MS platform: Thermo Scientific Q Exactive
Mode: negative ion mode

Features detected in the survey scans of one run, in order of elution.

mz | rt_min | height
283.029 | 1.04 | 3.0e4
114.934 | 1.06 | 1.2e5
162.934 | 1.06 | 6.7e4
141.928 | 1.06 | 4.5e4
161.936 | 1.07 | 2.8e5
142.925 | 1.07 | 1.6e5
204.942 | 1.07 | 8.3e4
156.945 | 1.07 | 5.9e4
134.895 | 1.07 | 4.9e4
124.984 | 1.08 | 5.2e4
203.946 | 1.08 | 4.7e4
100.926 | 1.08 | 4.2e4
144.916 | 1.08 | 2.8e4
143.916 | 1.09 | 2.3e5
626.271 | 1.10 | 1.0e5
182.922 | 1.10 | 5.6e4
668.281 | 1.10 | 5.5e4
168.013 | 1.10 | 5.3e4
157.945 | 1.10 | 2.9e4
83.050 | 1.11 | 4.8e4
117.929 | 1.12 | 2.9e5
598.130 | 1.12 | 2.4e5
672.150 | 1.12 | 1.7e5
524.111 | 1.12 | 1.7e5
343.171 | 1.13 | 3.5e5
722.599 | 1.13 | 8.3e4
464.303 | 1.13 | 8.1e4
118.927 | 1.13 | 7.8e4
865.502 | 1.13 | 7.5e4
253.145 | 1.13 | 6.4e4
723.595 | 1.14 | 3.1e5
455.191 | 1.14 | 3.0e5
607.094 | 1.14 | 2.9e5
436.273 | 1.14 | 2.3e5
671.108 | 1.14 | 2.2e5
412.192 | 1.14 | 2.0e5
484.305 | 1.14 | 1.9e5
241.063 | 1.14 | 1.9e5
581.049 | 1.14 | 1.6e5
445.354 | 1.14 | 1.6e5
395.244 | 1.14 | 1.5e5
483.222 | 1.14 | 1.4e5
445.084 | 1.14 | 1.3e5
735.120 | 1.14 | 1.1e5
463.095 | 1.14 | 1.0e5
803.559 | 1.14 | 7.9e4
484.213 | 1.14 | 6.9e4
421.227 | 1.15 | 3.2e5
265.075 | 1.15 | 2.6e5
507.030 | 1.15 | 2.4e5
543.082 | 1.15 | 2.3e5
507.084 | 1.15 | 1.7e5
443.319 | 1.15 | 1.7e5
655.421 | 1.15 | 1.6e5
454.194 | 1.15 | 1.6e5
372.275 | 1.15 | 1.4e5
373.100 | 1.15 | 1.2e5
242.060 | 1.15 | 1.2e5
352.213 | 1.15 | 1.0e5
236.096 | 1.15 | 9.5e4
441.303 | 1.15 | 8.9e4
234.158 | 1.15 | 8.2e4
404.150 | 1.15 | 8.1e4
205.160 | 1.16 | 2.3e5
167.020 | 1.16 | 2.2e5
672.137 | 1.16 | 2.1e5
685.543 | 1.16 | 1.7e5
479.070 | 1.16 | 1.4e5
92.022 | 1.16 | 1.3e5
293.180 | 1.16 | 1.2e5
621.110 | 1.16 | 1.1e5
653.301 | 1.16 | 1.1e5
379.197 | 1.16 | 8.8e4
523.061 | 1.16 | 8.4e4
150.009 | 1.17 | 3.0e5
74.990 | 1.17 | 2.5e5
376.271 | 1.17 | 2.1e5
413.291 | 1.17 | 2.1e5
242.056 | 1.17 | 2.0e5
361.045 | 1.17 | 1.2e5
639.501 | 1.17 | 1.1e5
93.973 | 1.17 | 9.3e4
437.291 | 1.17 | 7.7e4
493.085 | 1.17 | 7.3e4
316.075 | 1.18 | 2.3e5
418.598 | 1.18 | 1.4e5
300.030 | 1.18 | 1.0e5
196.011 | 1.18 | 9.6e4
433.012 | 1.19 | 2.9e5
466.302 | 1.19 | 2.9e5
413.272 | 1.19 | 2.7e5
467.244 | 1.19 | 1.8e5
299.081 | 1.19 | 1.7e5
431.032 | 1.19 | 1.4e5
461.312 | 1.19 | 1.4e5
305.049 | 1.19 | 1.3e5
449.043 | 1.19 | 1.2e5
339.327 | 1.19 | 1.1e5
404.301 | 1.19 | 1.1e5
406.244 | 1.19 | 8.2e4
816.576 | 1.20 | 2.9e5
864.575 | 1.20 | 2.7e5
321.174 | 1.20 | 2.5e5
357.014 | 1.20 | 2.5e5
375.025 | 1.20 | 2.0e5
360.047 | 1.20 | 1.8e5
866.590 | 1.20 | 1.7e5
249.150 | 1.20 | 1.3e5
443.247 | 1.20 | 1.3e5
344.174 | 1.20 | 1.2e5
359.165 | 1.20 | 1.1e5
237.150 | 1.20 | 1.0e5
429.073 | 1.20 | 9.7e4
315.058 | 1.21 | 2.9e5
405.286 | 1.21 | 2.3e5
309.280 | 1.21 | 1.5e5
294.982 | 1.21 | 1.3e5
713.574 | 1.21 | 1.2e5
432.221 | 1.21 | 1.1e5
633.510 | 1.22 | 3.5e5
223.134 | 1.22 | 2.9e5
301.006 | 1.22 | 2.9e5
345.282 | 1.22 | 2.5e5
377.004 | 1.22 | 2.4e5
221.155 | 1.22 | 2.3e5
402.020 | 1.22 | 1.8e5
358.994 | 1.22 | 1.7e5
273.127 | 1.22 | 1.2e5
321.155 | 1.22 | 9.6e4
300.026 | 1.22 | 3.3e5
339.291 | 1.22 | 2.6e5
241.217 | 1.22 | 2.5e5
486.080 | 1.22 | 1.9e5
419.229 | 1.22 | 8.3e4
273.186 | 1.23 | 3.3e5
578.346 | 1.23 | 2.7e5
331.176 | 1.23 | 2.0e5
236.105 | 1.23 | 1.9e5
305.161 | 1.23 | 1.7e5
295.228 | 1.23 | 1.7e5
480.309 | 1.23 | 1.6e5
375.035 | 1.23 | 1.5e5
447.134 | 1.23 | 1.5e5
330.175 | 1.23 | 1.5e5
191.181 | 1.23 | 1.4e5
211.134 | 1.23 | 1.4e5
355.285 | 1.23 | 1.0e5
357.192 | 1.23 | 1.0e5
139.076 | 1.23 | 8.9e4
187.134 | 1.23 | 8.4e4
299.202 | 1.24 | 3.4e5
241.039 | 1.24 | 3.3e5
269.139 | 1.24 | 3.1e5
213.150 | 1.24 | 2.8e5
239.129 | 1.24 | 2.8e5
313.238 | 1.24 | 2.6e5
309.171 | 1.24 | 2.6e5
253.145 | 1.24 | 1.8e5
272.169 | 1.24 | 1.8e5
285.207 | 1.24 | 1.7e5
361.182 | 1.24 | 1.7e5
235.974 | 1.24 | 1.6e5
287.150 | 1.24 | 1.6e5
286.185 | 1.24 | 1.5e5
363.202 | 1.24 | 1.4e5
327.254 | 1.24 | 1.4e5
311.223 | 1.24 | 1.4e5
257.176 | 1.24 | 1.3e5
226.007 | 1.24 | 1.2e5
512.268 | 1.24 | 1.2e5
373.187 | 1.24 | 1.2e5
351.166 | 1.24 | 1.1e5
227.165 | 1.24 | 1.1e5
283.192 | 1.24 | 1.1e5
389.218 | 1.24 | 1.0e5
345.155 | 1.24 | 9.7e4
407.229 | 1.24 | 9.6e4
449.240 | 1.24 | 8.1e4
257.139 | 1.25 | 2.3e5
349.187 | 1.25 | 2.2e5
315.181 | 1.25 | 2.0e5
231.124 | 1.25 | 1.7e5
271.119 | 1.25 | 1.6e5
276.127 | 1.25 | 1.6e5
347.171 | 1.25 | 1.6e5
241.108 | 1.25 | 1.6e5
241.145 | 1.25 | 1.5e5
240.106 | 1.25 | 1.4e5
215.129 | 1.25 | 1.4e5
375.203 | 1.25 | 1.3e5
180.034 | 1.25 | 1.2e5
227.129 | 1.25 | 1.1e5
241.181 | 1.25 | 1.1e5
307.140 | 1.25 | 1.1e5
161.936 | 1.25 | 1.0e5
207.139 | 1.25 | 1.0e5
235.979 | 1.25 | 7.8e4
170.082 | 1.25 | 7.5e4
173.045 | 1.26 | 3.3e5
157.051 | 1.26 | 3.0e5
317.160 | 1.26 | 3.0e5
191.092 | 1.26 | 2.5e5
335.171 | 1.26 | 2.4e5
333.156 | 1.26 | 2.4e5
275.114 | 1.26 | 2.2e5
127.077 | 1.26 | 2.1e5
315.145 | 1.26 | 1.8e5
256.996 | 1.26 | 1.7e5
247.119 | 1.26 | 1.7e5
229.144 | 1.26 | 1.5e5
329.161 | 1.26 | 1.2e5
393.213 | 1.26 | 1.1e5
227.092 | 1.26 | 9.3e4
120.987 | 1.26 | 7.8e4
301.129 | 1.26 | 7.4e4
245.103 | 1.27 | 3.5e5
93.035 | 1.27 | 3.3e5
201.113 | 1.27 | 3.2e5
289.129 | 1.27 | 3.0e5
275.150 | 1.27 | 2.5e5
303.145 | 1.27 | 1.9e5
381.009 | 1.27 | 1.6e5
406.167 | 1.27 | 1.5e5
391.198 | 1.27 | 1.3e5
243.160 | 1.27 | 1.3e5
261.134 | 1.27 | 1.3e5
166.014 | 1.27 | 1.1e5
112.015 | 1.27 | 1.1e5
125.061 | 1.27 | 1.1e5
213.113 | 1.27 | 1.0e5
127.015 | 1.27 | 1.0e5
316.979 | 1.27 | 1.0e5
146.046 | 1.27 | 9.7e4
286.974 | 1.27 | 9.4e4
285.171 | 1.27 | 9.3e4
142.051 | 1.27 | 9.2e4
203.056 | 1.27 | 9.2e4
153.092 | 1.27 | 8.8e4
153.056 | 1.27 | 8.6e4
180.030 | 1.27 | 6.9e4
148.906 | 1.28 | 2.9e5
219.087 | 1.28 | 2.7e5
138.988 | 1.28 | 2.4e5
103.957 | 1.28 | 2.0e5
182.922 | 1.28 | 1.8e5
283.029 | 1.28 | 1.7e5
220.996 | 1.28 | 1.7e5
173.956 | 1.28 | 1.6e5
139.020 | 1.28 | 1.4e5
126.936 | 1.28 | 1.1e5
287.114 | 1.28 | 1.1e5
197.082 | 1.28 | 1.0e5
168.066 | 1.28 | 9.9e4
321.044 | 1.28 | 8.8e4
186.113 | 1.28 | 6.7e4
173.082 | 1.29 | 3.1e5
456.182 | 1.29 | 2.9e5
104.021 | 1.29 | 2.9e5
112.041 | 1.29 | 2.7e5
99.009 | 1.29 | 2.7e5
133.051 | 1.29 | 2.0e5
229.108 | 1.29 | 1.8e5
263.012 | 1.29 | 1.7e5
257.103 | 1.29 | 1.5e5
130.051 | 1.29 | 1.5e5
110.976 | 1.29 | 1.3e5
387.026 | 1.29 | 1.2e5
155.108 | 1.29 | 1.1e5
484.213 | 1.29 | 9.4e4
216.096 | 1.29 | 8.1e4
224.803 | 1.29 | 8.0e4
249.134 | 1.29 | 7.6e4
263.114 | 1.29 | 7.6e4
139.040 | 1.29 | 6.5e4
114.936 | 1.30 | 3.5e5
113.025 | 1.30 | 3.0e5
149.945 | 1.30 | 2.7e5
187.061 | 1.30 | 2.3e5
127.997 | 1.30 | 2.3e5
189.077 | 1.30 | 2.1e5
116.035 | 1.30 | 2.0e5
157.871 | 1.30 | 1.9e5
328.984 | 1.30 | 1.4e5
105.955 | 1.30 | 1.2e5
83.049 | 1.30 | 1.1e5
157.994 | 1.30 | 1.0e5
153.017 | 1.30 | 9.9e4
205.108 | 1.30 | 9.8e4
169.051 | 1.30 | 9.7e4
217.072 | 1.30 | 7.4e4
172.958 | 1.30 | 6.4e4
117.019 | 1.31 | 2.5e5
84.028 | 1.31 | 2.5e5
158.082 | 1.31 | 1.7e5
164.035 | 1.31 | 1.7e5
153.982 | 1.31 | 1.6e5
143.035 | 1.31 | 1.5e5
144.067 | 1.31 | 1.3e5
345.015 | 1.31 | 1.3e5
159.869 | 1.31 | 1.2e5
186.077 | 1.31 | 9.9e4
123.009 | 1.31 | 9.8e4
164.042 | 1.31 | 9.0e4
273.098 | 1.31 | 8.2e4
319.140 | 1.31 | 7.5e4
82.954 | 1.31 | 7.4e4
140.036 | 1.31 | 6.4e4
169.850 | 1.32 | 2.9e5
167.851 | 1.32 | 2.2e5
144.045 | 1.32 | 2.1e5
72.993 | 1.32 | 1.6e5
246.008 | 1.32 | 1.5e5
141.056 | 1.32 | 1.4e5
161.045 | 1.32 | 1.2e5
180.812 | 1.32 | 1.2e5
166.051 | 1.32 | 9.7e4
124.040 | 1.32 | 8.9e4
99.020 | 1.32 | 7.4e4
454.188 | 1.33 | 3.4e5
157.872 | 1.33 | 3.0e5
283.080 | 1.33 | 2.3e5
94.972 | 1.33 | 2.2e5
172.098 | 1.33 | 1.5e5
239.033 | 1.33 | 1.4e5
110.025 | 1.33 | 1.3e5
162.020 | 1.33 | 1.2e5
232.975 | 1.33 | 1.1e5
92.034 | 1.33 | 1.1e5
180.813 | 1.33 | 1.0e5
171.848 | 1.33 | 9.5e4
74.024 | 1.33 | 6.6e4
152.047 | 1.33 | 6.5e4
96.960 | 1.33 | 6.2e4
165.067 | 1.33 | 5.9e4
215.165 | 1.33 | 5.3e4
147.066 | 1.34 | 2.4e5
314.975 | 1.34 | 1.6e5
115.921 | 1.34 | 1.3e5
172.040 | 1.34 | 1.1e5
205.072 | 1.34 | 8.2e4
153.031 | 1.34 | 7.3e4
77.015 | 1.34 | 7.2e4
188.101 | 1.34 | 6.1e4
130.944 | 1.34 | 6.1e4
189.008 | 1.34 | 5.7e4
115.004 | 1.35 | 2.3e5
202.026 | 1.35 | 2.2e5
200.986 | 1.35 | 1.8e5
116.935 | 1.35 | 1.7e5
131.035 | 1.35 | 1.5e5
108.046 | 1.35 | 9.2e4
118.030 | 1.35 | 9.1e4
100.926 | 1.35 | 8.8e4
333.091 | 1.36 | 1.9e5
142.917 | 1.36 | 1.1e5
174.987 | 1.36 | 6.6e4
243.992 | 1.36 | 6.5e4
182.009 | 1.37 | 1.1e5
178.051 | 1.37 | 1.0e5
119.947 | 1.38 | 2.7e5
427.169 | 1.38 | 2.0e5
138.860 | 1.38 | 2.0e5
183.005 | 1.38 | 1.5e5
121.944 | 1.38 | 9.4e4
198.975 | 1.38 | 5.6e4
163.840 | 1.39 | 2.1e5
152.035 | 1.39 | 8.4e4
278.995 | 1.39 | 5.7e4
191.859 | 1.40 | 2.4e5
143.868 | 1.40 | 1.6e5
191.857 | 1.40 | 1.3e5
197.118 | 1.40 | 6.9e4
84.022 | 1.40 | 6.6e4
84.009 | 1.40 | 6.0e4
866.591 | 1.40 | 5.1e4
864.575 | 1.41 | 1.2e5
179.842 | 1.41 | 9.6e4
215.010 | 1.41 | 7.6e4
868.607 | 1.41 | 7.3e4
177.837 | 1.41 | 5.5e4
196.073 | 1.41 | 4.7e4
145.864 | 1.41 | 4.4e4
151.874 | 1.42 | 2.1e5
171.831 | 1.42 | 2.0e5
173.842 | 1.42 | 1.8e5
175.840 | 1.42 | 1.8e5
219.855 | 1.42 | 1.7e5
187.861 | 1.42 | 8.3e4
170.848 | 1.42 | 7.8e4
210.842 | 1.42 | 7.2e4
127.874 | 1.42 | 6.6e4
270.798 | 1.42 | 6.6e4
208.845 | 1.42 | 4.7e4
142.991 | 1.42 | 4.6e4
221.852 | 1.43 | 1.8e5
150.887 | 1.43 | 1.1e5
177.845 | 1.43 | 9.1e4
157.864 | 1.43 | 4.6e4
156.866 | 1.43 | 3.4e5
203.799 | 1.43 | 3.0e5
